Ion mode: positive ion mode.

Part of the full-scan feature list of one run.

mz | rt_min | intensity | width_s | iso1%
487.245 | 11.17 | 1.8e2 | 5 | -
1009.496 | 11.17 | 8.6e1 | 2 | -
527.230 | 11.17 | 8.4e1 | 8 | 30
469.228 | 11.18 | 8.4e1 | 6 | 36
478.287 | 11.25 | 1.0e3 | 6 | 26
337.275 | 11.26 | 1.1e2 | 5 | -
452.240 | 11.30 | 7.9e1 | 5 | -
520.329 | 11.31 | 2.9e3 | 6 | 32
635.192 | 11.33 | 9.7e1 | 5 | 46
633.198 | 11.33 | 9.3e1 | 6 | -
561.275 | 11.33 | 7.4e1 | 4 | 41
579.278 | 11.34 | 3.7e2 | 5 | 28
353.266 | 11.39 | 2.7e2 | 8 | 28
497.306 | 11.39 | 1.3e2 | 4 | -
537.298 | 11.39 | 1.1e2 | 3 | -
532.343 | 11.39 | 7.1e1 | 4 | -
522.277 | 11.41 | 3.4e2 | 5 | 27
488.245 | 11.42 | 7.6e1 | 4 | -
334.248 | 11.48 | 7.3e1 | 7 | -
527.240 | 11.49 | 9.1e1 | 7 | -
487.241 | 11.50 | 5.5e2 | 6 | 28
333.241 | 11.50 | 3.4e2 | 6 | -
469.232 | 11.50 | 3.3e2 | 6 | 25
259.204 | 11.50 | 6.8e1 | 5 | -
478.284 | 11.51 | 2.0e3 | 7 | 24
479.294 | 11.51 | 5.4e2 | 8 | -
982.537 | 11.51 | 1.8e2 | 5 | -
489.258 | 11.51 | 9.6e1 | 9 | -
460.277 | 11.52 | 7.7e1 | 7 | 41
507.269 | 11.53 | 1.1e2 | 6 | -
335.257 | 11.53 | 3.8e2 | 7 | 27
520.327 | 11.56 | 3.7e3 | 7 | 36
542.313 | 11.56 | 7.4e1 | 6 | -
452.237 | 11.57 | 1.1e2 | 6 | -
546.351 | 11.59 | 8.8e1 | 3 | -
579.274 | 11.62 | 1.9e2 | 4 | 26
353.265 | 11.64 | 7.0e2 | 6 | 25
537.299 | 11.64 | 2.9e2 | 7 | -
532.345 | 11.64 | 1.9e2 | 6 | -
261.221 | 11.64 | 1.7e2 | 6 | 21
546.360 | 11.64 | 1.1e2 | 3 | 40
543.277 | 11.64 | 9.4e1 | 4 | -
560.373 | 11.64 | 1.6e2 | 7 | 39
497.306 | 11.64 | 7.3e1 | 6 | -
337.271 | 11.72 | 1.4e2 | 4 | 23
522.277 | 11.80 | 2.2e2 | 6 | -
279.230 | 11.82 | 2.8e2 | 8 | -
496.338 | 11.91 | 2.0e2 | 6 | 22
489.258 | 11.91 | 1.2e2 | 7 | -
335.258 | 11.94 | 1.9e2 | 8 | 24
433.233 | 11.94 | 7.3e1 | 8 | -
572.428 | 12.01 | 8.5e1 | 5 | -
440.353 | 12.02 | 1.4e2 | 4 | -
528.405 | 12.03 | 1.3e2 | 3 | -
484.381 | 12.06 | 2.2e2 | 5 | 26
489.334 | 12.06 | 8.2e1 | 6 | -
467.352 | 12.06 | 7.2e1 | 4 | -
423.331 | 12.07 | 1.2e2 | 5 | -
468.381 | 12.07 | 8.7e1 | 9 | -
440.357 | 12.08 | 2.3e2 | 6 | 27
291.253 | 12.08 | 8.8e1 | 8 | -
445.312 | 12.08 | 1.8e2 | 7 | 30
291.257 | 12.08 | 9.6e1 | 6 | -
454.369 | 12.08 | 9.6e1 | 7 | -
313.237 | 12.08 | 7.5e1 | 7 | -
401.287 | 12.09 | 2.8e2 | 7 | -
379.302 | 12.09 | 2.0e2 | 7 | -
410.343 | 12.09 | 1.6e2 | 3 | -
335.274 | 12.10 | 3.5e2 | 8 | -
357.261 | 12.10 | 2.2e2 | 7 | -
424.360 | 12.10 | 1.8e2 | 7 | -
410.349 | 12.10 | 1.4e2 | 6 | -
396.329 | 12.10 | 1.3e2 | 8 | -
380.330 | 12.11 | 2.0e2 | 6 | 24
366.324 | 12.11 | 1.3e2 | 7 | -
454.289 | 12.16 | 4.7e2 | 6 | 24
277.179 | 12.20 | 1.2e2 | 6 | -
579.289 | 12.20 | 1.0e2 | 6 | -
496.332 | 12.22 | 1.6e3 | 6 | 27
498.353 | 12.23 | 1.1e2 | 6 | -
522.350 | 12.29 | 3.8e2 | 7 | 26
480.309 | 12.52 | 7.9e1 | 8 | -
522.351 | 12.57 | 4.6e2 | 7 | 28
429.317 | 12.78 | 6.9e1 | 13 | -
337.274 | 12.97 | 2.9e2 | 9 | 28
531.405 | 13.04 | 1.7e2 | 8 | 36
711.458 | 13.04 | 1.1e2 | 9 | -
711.466 | 13.05 | 1.1e2 | 9 | -
873.507 | 13.05 | 9.3e1 | 8 | -
549.414 | 13.05 | 8.3e1 | 11 | 39
531.398 | 13.06 | 1.7e2 | 5 | 37
465.216 | 13.06 | 9.4e1 | 12 | 51
895.491 | 13.06 | 8.7e1 | 9 | -
890.531 | 13.06 | 6.8e1 | 2 | 53
531.397 | 13.16 | 1.5e2 | 4 | 33
139.987 | 13.24 | 6.9e1 | 4 | -
337.273 | 13.25 | 2.1e2 | 15 | -
417.241 | 13.28 | 8.3e1 | 7 | -
353.265 | 13.41 | 1.0e2 | 3 | -
336.326 | 13.45 | 7.4e1 | 6 | -
491.273 | 13.56 | 6.8e1 | 8 | -
465.257 | 13.59 | 3.9e2 | 10 | -
447.248 | 13.59 | 3.1e2 | 11 | 25
312.262 | 13.59 | 2.6e2 | 10 | -
965.528 | 13.59 | 1.8e2 | 8 | 50
336.322 | 13.59 | 7.1e1 | 6 | -
483.269 | 13.60 | 1.4e2 | 11 | -
302.978 | 13.60 | 9.7e1 | 9 | -
290.609 | 13.60 | 6.9e1 | 11 | 34
311.254 | 13.61 | 9.8e2 | 12 | -
539.187 | 13.61 | 1.9e2 | 11 | 37
505.250 | 13.61 | 1.7e2 | 11 | -
466.267 | 13.61 | 1.0e2 | 8 | -
270.098 | 13.61 | 9.9e1 | 13 | -
336.326 | 13.77 | 1.9e2 | 7 | -
277.215 | 13.77 | 7.0e1 | 4 | -
340.358 | 13.78 | 8.8e1 | 11 | -
340.355 | 13.81 | 8.8e1 | 14 | -
524.366 | 13.84 | 9.9e1 | 4 | -
340.361 | 13.84 | 9.4e1 | 9 | -
139.989 | 13.91 | 9.0e1 | 29 | -
337.278 | 14.11 | 8.2e1 | 4 | -
263.240 | 14.12 | 7.7e1 | 5 | -
352.320 | 14.16 | 3.1e2 | 5 | -
279.226 | 14.18 | 7.9e2 | 5 | -
335.150 | 14.18 | 3.6e2 | 5 | 19
261.224 | 14.18 | 7.3e1 | 4 | -
280.237 | 14.19 | 2.0e2 | 5 | -
497.307 | 14.25 | 2.2e2 | 5 | -
384.193 | 14.25 | 1.9e2 | 9 | 51
335.259 | 14.25 | 1.5e2 | 6 | -
742.494 | 14.25 | 9.5e1 | 5 | -
384.690 | 14.25 | 8.7e1 | 6 | -
740.918 | 14.25 | 7.5e1 | 4 | 36
531.399 | 14.26 | 8.7e2 | 8 | 37
733.443 | 14.26 | 5.7e2 | 7 | 44
711.462 | 14.26 | 5.1e2 | 7 | 46
728.489 | 14.26 | 2.0e2 | 8 | 46
756.519 | 14.26 | 1.8e2 | 5 | 60
739.418 | 14.26 | 1.5e2 | 5 | 82
271.083 | 14.26 | 9.5e1 | 6 | -
813.386 | 14.26 | 7.9e1 | 9 | 52
549.413 | 14.27 | 3.9e2 | 7 | 40
385.190 | 14.27 | 1.1e2 | 7 | -
693.451 | 14.28 | 7.8e1 | 8 | -
271.193 | 14.30 | 7.4e1 | 5 | -
352.321 | 14.32 | 1.0e2 | 6 | -
433.244 | 14.32 | 8.4e1 | 5 | -
616.407 | 14.33 | 9.3e1 | 6 | -
599.400 | 14.33 | 9.2e1 | 5 | -
271.190 | 14.33 | 8.4e1 | 7 | -
633.410 | 14.33 | 1.4e2 | 5 | -
617.419 | 14.33 | 1.1e2 | 4 | 41
263.239 | 14.33 | 8.7e1 | 6 | -
600.410 | 14.34 | 1.1e2 | 4 | -
617.411 | 14.34 | 1.0e2 | 5 | 41
184.987 | 14.43 | 7.0e1 | 15 | -
311.260 | 14.45 | 1.4e2 | 7 | -
352.322 | 14.53 | 7.3e1 | 5 | -
465.257 | 14.58 | 8.1e2 | 17 | 26
270.095 | 14.58 | 1.6e2 | 21 | -
447.246 | 14.59 | 8.2e2 | 17 | -
541.184 | 14.59 | 1.2e2 | 5 | -
483.270 | 14.60 | 8.6e1 | 14 | -
311.257 | 14.60 | 3.1e2 | 16 | -
965.531 | 14.60 | 1.3e2 | 10 | 49
540.192 | 14.60 | 9.4e1 | 11 | -
448.252 | 14.61 | 2.2e2 | 17 | 23
539.187 | 14.63 | 2.4e2 | 18 | -
505.250 | 14.63 | 2.4e2 | 18 | -
256.262 | 14.65 | 4.5e2 | 5 | -
257.268 | 14.66 | 1.2e2 | 4 | -
352.320 | 14.67 | 6.8e1 | 3 | -
737.363 | 14.69 | 1.1e2 | 5 | -
637.298 | 14.70 | 1.3e3 | 3 | 35
659.285 | 14.70 | 1.5e2 | 4 | 42
655.329 | 14.70 | 1.0e2 | 4 | -
738.382 | 14.70 | 9.8e1 | 3 | -
668.342 | 14.70 | 8.1e1 | 3 | -
367.626 | 14.70 | 7.8e1 | 4 | -
731.428 | 14.71 | 1.2e2 | 6 | -
683.355 | 14.71 | 9.1e1 | 4 | -
529.387 | 14.71 | 9.8e1 | 3 | -
726.465 | 14.71 | 6.8e1 | 6 | 43
143.959 | 14.87 | 6.9e1 | 5 | -
282.273 | 14.91 | 9.3e2 | 4 | -
283.284 | 14.92 | 2.4e2 | 5 | -
541.194 | 14.92 | 7.8e1 | 7 | -
184.986 | 14.94 | 9.6e1 | 9 | -
354.336 | 15.01 | 2.1e2 | 7 | -
541.201 | 15.02 | 1.0e2 | 23 | -
376.320 | 15.02 | 9.5e1 | 7 | -
337.166 | 15.04 | 2.9e2 | 6 | 20
507.267 | 15.05 | 1.4e2 | 25 | -
336.324 | 15.07 | 1.3e2 | 8 | -
313.271 | 15.08 | 2.2e2 | 13 | -
100.508 | 15.11 | 2.3e2 | 46 | -
735.460 | 15.12 | 7.3e1 | 3 | 43
139.988 | 15.14 | 2.1e2 | 54 | -
541.208 | 15.14 | 7.9e1 | 3 | -
